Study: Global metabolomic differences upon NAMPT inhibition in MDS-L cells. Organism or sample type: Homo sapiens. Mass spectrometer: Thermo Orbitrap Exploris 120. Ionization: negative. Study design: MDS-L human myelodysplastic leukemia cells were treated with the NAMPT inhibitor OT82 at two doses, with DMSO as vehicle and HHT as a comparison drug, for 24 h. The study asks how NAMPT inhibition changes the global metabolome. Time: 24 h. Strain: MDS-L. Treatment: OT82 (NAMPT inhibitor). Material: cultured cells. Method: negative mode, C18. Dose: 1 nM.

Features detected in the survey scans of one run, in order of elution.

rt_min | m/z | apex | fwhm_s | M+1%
3.65 | 807.503 | 4.3e4 | 7 | -
3.65 | 145.039 | 3.3e4 | 2 | -
3.65 | 201.957 | 3.4e5 | 7 | -
3.65 | 132.900 | 2.8e5 | 11 | -
3.65 | 137.892 | 2.0e5 | 11 | -
3.65 | 277.051 | 2.0e5 | 11 | -
3.65 | 757.657 | 1.3e5 | 3 | 53
3.65 | 319.241 | 1.1e5 | 3 | -
3.65 | 218.858 | 9.1e4 | 9 | -
3.65 | 236.817 | 6.7e4 | 6 | -
3.65 | 157.886 | 6.0e4 | 2 | -
3.65 | 889.577 | 5.7e4 | 3 | -
3.65 | 116.950 | 5.6e4 | 7 | -
3.65 | 383.190 | 5.1e4 | 2 | -
3.65 | 116.948 | 5.0e4 | 6 | -
3.65 | 227.015 | 4.4e4 | 19 | -
3.65 | 585.198 | 3.6e4 | 4 | -
3.65 | 221.082 | 3.4e4 | 1 | -
3.65 | 212.911 | 2.8e4 | 3 | -
3.66 | 160.938 | 3.6e5 | 15 | -
3.66 | 343.886 | 1.9e5 | 9 | -
3.66 | 670.300 | 1.0e5 | 11 | -
3.66 | 116.972 | 9.8e4 | 3 | -
3.66 | 254.852 | 8.3e4 | 9 | -
3.66 | 199.851 | 6.9e4 | 7 | -
3.66 | 115.950 | 6.8e4 | 9 | -
3.66 | 116.944 | 6.4e4 | 6 | -
3.66 | 116.912 | 5.9e4 | 4 | -
3.66 | 341.891 | 4.4e4 | 2 | -
3.66 | 169.051 | 4.2e4 | 3 | -
3.66 | 287.994 | 3.3e4 | 3 | -
3.66 | 579.358 | 3.2e4 | 5 | -
3.66 | 423.182 | 1.8e5 | 4 | -
3.66 | 116.904 | 6.1e4 | 5 | -
3.66 | 249.985 | 5.6e4 | 7 | -
3.66 | 101.934 | 3.9e4 | 2 | -
3.66 | 69.009 | 3.5e4 | 4 | -
3.67 | 316.779 | 2.8e5 | 9 | 34
3.67 | 258.864 | 1.5e5 | 11 | -
3.67 | 215.859 | 9.6e4 | 7 | -
